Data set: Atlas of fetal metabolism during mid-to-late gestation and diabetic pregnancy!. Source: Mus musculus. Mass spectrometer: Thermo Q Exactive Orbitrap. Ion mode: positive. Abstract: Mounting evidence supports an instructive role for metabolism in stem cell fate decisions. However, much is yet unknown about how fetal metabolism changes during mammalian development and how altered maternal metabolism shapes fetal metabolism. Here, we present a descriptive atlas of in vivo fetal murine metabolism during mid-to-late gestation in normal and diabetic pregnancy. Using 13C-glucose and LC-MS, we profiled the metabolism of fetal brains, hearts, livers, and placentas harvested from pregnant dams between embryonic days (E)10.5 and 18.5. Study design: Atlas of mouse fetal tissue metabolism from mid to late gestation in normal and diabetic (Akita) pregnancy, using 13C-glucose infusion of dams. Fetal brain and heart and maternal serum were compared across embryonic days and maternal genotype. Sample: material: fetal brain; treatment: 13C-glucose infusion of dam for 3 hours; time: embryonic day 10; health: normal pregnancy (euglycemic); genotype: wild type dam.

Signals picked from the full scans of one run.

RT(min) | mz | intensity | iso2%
9.51 | 589.0433 | 2.9e4 | -
9.51 | 665.0379 | 2.8e4 | -
9.51 | 343.1915 | 2.7e4 | -
9.51 | 428.0786 | 2.6e4 | -
9.51 | 104.1120 | 2.2e4 | -
9.51 | 104.0928 | 2.2e4 | -
9.51 | 502.9856 | 1.9e4 | -
9.51 | 104.1132 | 1.6e4 | -
9.51 | 333.0859 | 9.5e3 | -
9.56 | 212.0134 | 1.3e5 | -
9.56 | 405.0087 | 1.0e5 | 16
9.56 | 212.1154 | 3.3e4 | -
9.56 | 318.1767 | 2.3e4 | -
9.56 | 408.0185 | 1.2e4 | -
9.61 | 422.0353 | 1.1e5 | 17
9.61 | 212.1793 | 1.0e5 | -
9.61 | 725.9245 | 9.7e4 | 24
9.61 | 605.9790 | 8.6e4 | -
9.61 | 104.1363 | 6.7e4 | -
9.61 | 289.1138 | 6.4e4 | -
9.61 | 427.0945 | 5.3e4 | -
9.61 | 104.0962 | 5.1e4 | -
9.61 | 212.0540 | 3.4e4 | -
9.61 | 823.9017 | 3.0e4 | -
9.61 | 621.3183 | 2.9e4 | -
9.61 | 212.0684 | 2.2e4 | -
9.61 | 734.5684 | 2.1e4 | -
9.61 | 647.9347 | 2.0e4 | -
9.61 | 160.1079 | 1.9e4 | -
9.61 | 291.1182 | 1.9e4 | -
9.61 | 719.0893 | 1.8e4 | -
9.61 | 148.0967 | 1.8e4 | -
9.61 | 104.0989 | 1.7e4 | -
9.61 | 425.0454 | 1.6e4 | -
9.61 | 710.3633 | 1.5e4 | -
9.61 | 143.1178 | 1.3e4 | -
9.61 | 151.0865 | 8.4e3 | -
9.61 | 118.0506 | 8.3e3 | -
9.67 | 179.0573 | 2.0e5 | -
9.67 | 525.0289 | 1.6e5 | 11
9.67 | 529.9705 | 1.6e5 | 21
9.67 | 511.0124 | 1.5e5 | -
9.67 | 529.9855 | 1.0e5 | 11
9.67 | 627.9473 | 9.4e4 | 24
9.67 | 513.0190 | 9.3e4 | -
9.67 | 212.1052 | 8.8e4 | -
9.67 | 265.1114 | 8.7e4 | -
9.67 | 262.0502 | 8.2e4 | -
9.67 | 364.0645 | 7.0e4 | 13
9.67 | 283.2819 | 4.7e4 | -
9.67 | 546.9984 | 4.4e4 | -
9.67 | 280.2630 | 4.0e4 | -
9.67 | 132.1019 | 2.9e4 | -
9.67 | 319.1130 | 2.8e4 | -
9.67 | 204.1230 | 2.5e4 | -
9.67 | 348.0696 | 2.2e4 | -
9.67 | 709.9346 | 2.2e4 | -
9.67 | 576.0145 | 2.0e4 | -
9.67 | 649.9289 | 2.0e4 | -
9.67 | 709.7909 | 1.9e4 | -
9.67 | 643.9263 | 1.7e4 | -
9.67 | 741.9029 | 1.6e4 | -
9.67 | 538.0834 | 1.4e4 | -
9.67 | 545.9577 | 1.2e4 | -
9.67 | 278.2110 | 1.1e4 | -
9.67 | 321.0576 | 8.7e3 | -
9.67 | 426.0483 | 8.3e3 | -
9.67 | 185.1172 | 8.2e3 | -
9.72 | 135.0481 | 7.2e4 | -
9.72 | 222.1082 | 7.0e4 | -
9.72 | 199.0325 | 6.2e4 | -
9.72 | 180.0606 | 6.1e4 | -
9.72 | 280.1136 | 5.7e4 | -
9.72 | 242.6415 | 4.9e4 | -
9.72 | 136.0515 | 4.9e4 | -
9.72 | 159.0399 | 4.7e4 | -
9.72 | 192.1594 | 3.9e4 | -
9.72 | 104.1187 | 3.6e4 | -
9.72 | 223.1114 | 3.1e4 | -
9.72 | 212.0749 | 3.0e4 | -
9.72 | 221.1491 | 2.5e4 | -
9.72 | 621.5687 | 2.4e4 | -
9.72 | 747.9069 | 2.4e4 | -
9.72 | 586.9752 | 2.4e4 | -
9.72 | 551.9515 | 2.3e4 | -
9.72 | 281.1170 | 2.1e4 | -
9.72 | 621.1937 | 2.1e4 | -
9.72 | 200.0357 | 2.1e4 | -
9.72 | 214.9708 | 1.6e4 | -
9.72 | 184.0666 | 1.3e4 | -
9.72 | 567.9690 | 1.3e4 | -
9.72 | 150.0583 | 1.0e4 | -
9.72 | 215.0064 | 9.5e3 | -
9.72 | 189.1231 | 8.6e3 | -
9.78 | 278.0632 | 1.5e5 | 17
9.78 | 375.1140 | 9.8e4 | -
9.78 | 261.0367 | 8.6e4 | -
9.78 | 283.0185 | 5.5e4 | -
9.78 | 744.0819 | 5.0e4 | -
9.78 | 284.0832 | 4.7e4 | -
9.78 | 212.0583 | 4.6e4 | -
9.78 | 225.0157 | 4.6e4 | -
9.78 | 243.0261 | 3.9e4 | -
9.78 | 281.0733 | 3.1e4 | -
9.78 | 273.1475 | 3.0e4 | -
9.78 | 710.0780 | 2.3e4 | -
9.78 | 264.0470 | 1.5e4 | -
9.78 | 397.1644 | 1.4e4 | -
9.78 | 146.1175 | 1.0e4 | -
9.84 | 243.0738 | 1.2e5 | -
9.84 | 277.1025 | 6.4e4 | -
9.84 | 621.4440 | 2.0e4 | -
9.84 | 289.0385 | 1.8e4 | -
9.84 | 290.1454 | 1.7e4 | -
9.84 | 160.1331 | 1.4e4 | -
9.84 | 113.1076 | 1.0e4 | -
9.84 | 240.1704 | 8.7e3 | -
9.84 | 286.2008 | 7.7e3 | -
9.89 | 276.1550 | 2.4e5 | -
9.89 | 304.1610 | 2.3e5 | -
9.89 | 408.1605 | 1.4e5 | -
9.89 | 366.1501 | 4.3e4 | -
9.89 | 117.1024 | 2.8e4 | -
9.89 | 316.9606 | 1.9e4 | -
9.89 | 380.1294 | 1.8e4 | -
9.89 | 265.0557 | 1.7e4 | -
9.89 | 478.8343 | 1.0e4 | -
9.95 | 147.1127 | 2.7e5 | -
9.95 | 350.1551 | 2.5e5 | -
9.95 | 327.0792 | 1.9e5 | -
9.95 | 284.1964 | 4.6e4 | -
9.95 | 343.0532 | 3.9e4 | -
9.95 | 336.1394 | 3.2e4 | -
9.95 | 203.0722 | 3.1e4 | -
9.95 | 203.1395 | 2.6e4 | -
9.95 | 475.2026 | 2.1e4 | -
9.95 | 538.1667 | 2.0e4 | -
9.95 | 287.0868 | 1.5e4 | -
9.95 | 139.1229 | 1.2e4 | -
9.95 | 239.1486 | 1.0e4 | -
9.95 | 156.0983 | 9.7e3 | -
10.01 | 404.0248 | 6.0e4 | -
10.01 | 240.9247 | 5.7e4 | -
10.01 | 204.1474 | 5.3e4 | -
10.01 | 187.0002 | 3.7e4 | -
10.01 | 262.1387 | 2.3e4 | -
10.01 | 380.8573 | 1.8e4 | -
10.01 | 204.0268 | 1.5e4 | -
10.01 | 297.9161 | 1.4e4 | -
10.01 | 161.0556 | 1.4e4 | -
10.01 | 117.1388 | 7.4e3 | -
10.06 | 308.1082 | 2.0e5 | -
10.06 | 192.0501 | 1.3e5 | -
10.06 | 142.9480 | 1.1e5 | -
10.06 | 340.0802 | 8.1e4 | -
10.06 | 312.0795 | 5.2e4 | -
10.06 | 218.9840 | 4.8e4 | -
10.06 | 203.2266 | 3.8e4 | -
10.06 | 203.1404 | 3.6e4 | -
10.06 | 203.1835 | 3.6e4 | -
10.06 | 203.1192 | 3.4e4 | -
10.06 | 300.9831 | 3.3e4 | -
10.06 | 262.9067 | 2.5e4 | -
10.06 | 260.0102 | 1.8e4 | -
10.06 | 158.9219 | 1.5e4 | -
10.06 | 300.8912 | 1.5e4 | -
10.06 | 379.9152 | 1.5e4 | -
10.06 | 275.9342 | 1.1e4 | -
10.06 | 410.0304 | 1.0e4 | -
10.06 | 215.0660 | 1.0e4 | -
10.06 | 322.9648 | 1.0e4 | -
10.06 | 118.1204 | 8.6e3 | -
10.12 | 332.0531 | 2.5e4 | -
10.12 | 395.0861 | 2.2e4 | -
10.12 | 189.1346 | 2.1e4 | -
10.12 | 134.1176 | 1.3e4 | -
10.12 | 415.2104 | 1.0e4 | -
10.12 | 223.9542 | 8.3e3 | -
10.12 | 118.0730 | 8.1e3 | -
10.12 | 204.0076 | 8.0e3 | -
10.18 | 746.0966 | 4.3e4 | -
10.18 | 212.0513 | 3.1e4 | -
10.18 | 212.1207 | 1.8e4 | -
10.18 | 501.1855 | 1.5e4 | -
10.18 | 360.1873 | 1.4e4 | -
10.18 | 203.0758 | 1.4e4 | -
10.18 | 145.0971 | 1.3e4 | -
10.18 | 221.0171 | 1.3e4 | -
10.18 | 156.0557 | 1.3e4 | -
10.18 | 228.2319 | 1.3e4 | -
10.18 | 201.1122 | 1.2e4 | -
10.18 | 215.1636 | 1.1e4 | -
10.18 | 205.0041 | 1.1e4 | -
10.18 | 156.0699 | 9.4e3 | -
10.18 | 279.1010 | 8.5e3 | -
10.18 | 242.1576 | 8.0e3 | -
10.18 | 166.0497 | 7.8e3 | -
10.18 | 288.2528 | 6.6e3 | -
10.23 | 315.1578 | 2.0e5 | 4
10.23 | 212.1766 | 1.3e5 | -
10.23 | 212.0614 | 1.2e5 | -
10.23 | 212.0146 | 1.0e5 | -
10.23 | 212.1055 | 8.3e4 | -
10.23 | 250.0506 | 6.9e4 | -
10.23 | 308.0813 | 5.9e4 | -
10.23 | 212.1252 | 5.4e4 | -
10.23 | 238.0376 | 4.9e4 | -
10.23 | 355.0183 | 4.2e4 | -
10.23 | 669.0781 | 4.0e4 | 55
10.23 | 382.1997 | 3.8e4 | -
10.23 | 651.1098 | 3.6e4 | -
10.23 | 195.0877 | 3.5e4 | -
10.23 | 418.1927 | 3.2e4 | -
10.23 | 749.0811 | 3.0e4 | -
10.23 | 212.1365 | 2.9e4 | -
10.23 | 311.1993 | 2.8e4 | -
10.23 | 399.1439 | 2.5e4 | -
10.23 | 176.0916 | 2.3e4 | -
10.23 | 372.0447 | 2.2e4 | -
10.23 | 70.5707 | 2.0e4 | -
10.23 | 205.1544 | 2.0e4 | -
10.23 | 824.2458 | 1.8e4 | -
10.23 | 831.0776 | 1.7e4 | -
10.23 | 141.0909 | 1.4e4 | -
10.23 | 104.0595 | 1.1e4 | -
10.23 | 400.1457 | 1.1e4 | -
10.23 | 156.0257 | 1.0e4 | -
10.23 | 377.0003 | 1.0e4 | -
10.23 | 330.0724 | 8.6e3 | -
10.23 | 171.0539 | 8.3e3 | -
10.23 | 300.2012 | 7.6e3 | -
10.23 | 112.0508 | 7.1e3 | -
10.23 | 204.0865 | 7.1e3 | -
10.23 | 113.0712 | 7.0e3 | -
10.29 | 277.1025 | 8.6e4 | -
10.29 | 172.1160 | 7.8e4 | -
10.29 | 240.1419 | 4.4e4 | -
10.29 | 590.0884 | 3.5e4 | -
10.29 | 657.1230 | 3.4e4 | -
10.29 | 342.2015 | 2.9e4 | -
10.29 | 146.1652 | 2.1e4 | -
10.29 | 755.0935 | 1.8e4 | -
10.29 | 446.1988 | 1.3e4 | -
10.29 | 423.1821 | 1.3e4 | -
10.29 | 202.1071 | 1.2e4 | -
10.29 | 171.0882 | 9.2e3 | -
10.29 | 225.1229 | 9.2e3 | -
10.29 | 394.1886 | 7.9e3 | -
10.29 | 161.0920 | 7.7e3 | -
10.29 | 370.2330 | 7.1e3 | -
10.29 | 177.0546 | 6.6e3 | -
10.35 | 212.1298 | 1.2e5 | -
10.35 | 612.1264 | 5.3e4 | -
10.35 | 212.1093 | 3.1e4 | -
10.35 | 195.0251 | 2.1e4 | -
10.35 | 556.1370 | 1.6e4 | -
10.35 | 365.2062 | 1.5e4 | -
10.35 | 280.1619 | 1.1e4 | -
10.35 | 134.9664 | 1.1e4 | -
10.35 | 83.0860 | 8.6e3 | -
10.35 | 104.0826 | 8.4e3 | -
10.35 | 169.0970 | 8.2e3 | -
10.40 | 711.1253 | 1.2e5 | 17
10.40 | 263.0869 | 1.1e5 | -
10.40 | 733.1065 | 5.8e4 | 22
10.40 | 243.1372 | 1.7e4 | -
10.40 | 314.1703 | 8.4e3 | -
10.40 | 318.1546 | 6.4e3 | -
10.47 | 248.0760 | 7.1e4 | -
10.47 | 212.1743 | 7.0e4 | -
10.47 | 249.0713 | 5.9e4 | -
10.47 | 262.8964 | 1.1e4 | -
10.47 | 254.9387 | 8.7e3 | -
10.52 | 142.9385 | 9.7e4 | -
10.52 | 176.9614 | 6.4e4 | -
10.52 | 198.9433 | 4.5e4 | -
10.52 | 137.9832 | 4.5e4 | -
10.52 | 252.9768 | 3.6e4 | -
10.52 | 257.9320 | 3.0e4 | -
10.52 | 193.9881 | 2.9e4 | -
10.52 | 262.8876 | 2.4e4 | -
10.52 | 133.0277 | 2.3e4 | -
10.52 | 244.0232 | 2.2e4 | -
10.52 | 183.9651 | 2.0e4 | -
10.52 | 158.9124 | 1.9e4 | -
10.52 | 260.0009 | 1.8e4 | -
10.52 | 300.9736 | 1.7e4 | -
10.52 | 240.9150 | 1.6e4 | -
10.52 | 164.9204 | 1.4e4 | -
10.52 | 318.8920 | 1.3e4 | -
10.52 | 224.9785 | 1.3e4 | -
10.52 | 290.0720 | 1.2e4 | -
10.52 | 316.9510 | 1.2e4 | -
10.52 | 202.9973 | 1.2e4 | -
10.52 | 218.9748 | 1.0e4 | -
10.52 | 293.0972 | 9.0e3 | -
10.52 | 185.1171 | 7.9e3 | -
10.58 | 397.1017 | 3.0e4 | -
10.58 | 621.9407 | 1.8e4 | -
10.58 | 254.1609 | 1.4e4 | -
10.64 | 484.9748 | 1.1e5 | 22
10.64 | 506.9576 | 7.6e4 | 21
10.64 | 507.0181 | 4.0e4 | -
10.64 | 212.0752 | 2.3e4 | -
10.64 | 564.9973 | 2.2e4 | 34
10.64 | 212.1174 | 1.7e4 | -
10.64 | 264.0531 | 1.4e4 | -
10.64 | 509.9679 | 1.2e4 | -
10.64 | 541.9811 | 1.1e4 | -
10.64 | 466.0124 | 1.1e4 | -
10.64 | 599.9783 | 1.1e4 | -
10.64 | 489.9915 | 1.0e4 | -
10.64 | 526.9809 | 1.0e4 | -
10.64 | 193.0017 | 6.6e3 | -
10.69 | 547.9709 | 8.5e4 | 29
10.69 | 268.0657 | 8.3e4 | 18
10.69 | 444.0307 | 6.8e4 | 14
10.69 | 505.0114 | 6.4e4 | -
10.69 | 523.9708 | 6.3e4 | 21
10.69 | 193.0341 | 4.7e4 | -
10.69 | 147.0287 | 3.0e4 | -
10.69 | 506.9426 | 3.0e4 | -
10.69 | 250.0378 | 2.9e4 | -
10.69 | 192.0502 | 2.4e4 | -
10.69 | 164.1281 | 2.1e4 | -
10.69 | 604.9188 | 2.1e4 | -
10.69 | 310.0080 | 1.9e4 | -
10.69 | 487.9845 | 1.7e4 | -
10.69 | 550.9812 | 1.6e4 | -
10.69 | 175.0237 | 1.5e4 | -
10.69 | 524.9545 | 1.5e4 | -
10.69 | 563.9484 | 1.5e4 | -
10.69 | 626.9026 | 1.4e4 | -
10.69 | 257.1684 | 1.4e4 | -
10.69 | 139.0025 | 1.2e4 | -
10.69 | 528.9406 | 1.2e4 | -
10.69 | 214.0743 | 1.1e4 | -
10.69 | 270.1807 | 9.8e3 | -
10.69 | 569.9526 | 9.7e3 | -
10.69 | 384.2198 | 6.7e3 | -
10.69 | 232.1177 | 6.5e3 | -
10.69 | 175.1076 | 6.5e3 | -
10.69 | 169.0858 | 6.4e3 | -
10.69 | 144.1382 | 5.6e3 | -
10.69 | 428.2746 | 5.0e3 | -
10.75 | 297.0563 | 1.0e5 | 19
10.75 | 230.9899 | 8.5e4 | 16
10.75 | 238.0918 | 6.7e4 | 16
10.75 | 296.0971 | 3.8e4 | -
10.75 | 264.0710 | 3.7e4 | -
10.75 | 256.0298 | 3.6e4 | -
10.75 | 236.9981 | 3.1e4 | -
10.75 | 224.0760 | 2.7e4 | -
10.75 | 218.0259 | 2.6e4 | -
10.75 | 354.0063 | 1.9e4 | -
10.75 | 274.0401 | 1.7e4 | -
10.75 | 262.1432 | 1.0e4 | -
10.75 | 313.0336 | 9.6e3 | -
10.75 | 616.1753 | 7.9e3 | -
10.75 | 213.1326 | 6.7e3 | -
10.80 | 278.0116 | 1.7e4 | -
10.80 | 368.0404 | 1.3e4 | -
10.80 | 118.1006 | 7.5e3 | -
10.80 | 220.1327 | 7.3e3 | -
10.86 | 356.0573 | 1.2e5 | -
10.86 | 175.1440 | 1.1e4 | -
10.86 | 158.0964 | 6.9e3 | -
10.86 | 246.2426 | 5.9e3 | -
10.92 | 369.2489 | 5.4e4 | -
10.92 | 378.0392 | 1.8e4 | -
10.92 | 185.1283 | 1.3e4 | -
10.92 | 161.0919 | 5.9e3 | -
10.97 | 133.0811 | 4.2e4 | -
10.97 | 133.1014 | 3.1e4 | -
10.97 | 133.1081 | 1.2e4 | -
10.97 | 213.1223 | 1.0e4 | -
10.97 | 157.0738 | 6.8e3 | -
10.97 | 117.1388 | 5.9e3 | -
10.97 | 177.9573 | 5.0e3 | -
11.03 | 483.9910 | 1.4e5 | 8
11.03 | 155.0789 | 1.4e5 | -
11.03 | 344.1842 | 7.7e4 | -
11.03 | 357.2489 | 4.9e4 | -
11.03 | 505.9577 | 3.2e4 | -
11.03 | 177.0609 | 2.9e4 | -
11.03 | 70.0659 | 2.2e4 | -
11.03 | 546.9863 | 2.1e4 | -
11.03 | 177.0869 | 2.0e4 | -
11.03 | 196.0929 | 1.8e4 | -
11.03 | 179.1284 | 1.7e4 | -
11.03 | 505.9739 | 1.5e4 | -
11.03 | 275.0370 | 1.4e4 | -
11.03 | 253.0552 | 1.4e4 | -
11.03 | 171.0531 | 1.3e4 | -
11.03 | 253.0967 | 1.3e4 | -
11.03 | 163.1075 | 1.3e4 | -
11.03 | 237.1192 | 1.1e4 | -
11.03 | 373.0141 | 8.0e3 | -
11.03 | 310.0469 | 7.7e3 | -
11.03 | 616.0795 | 7.3e3 | -
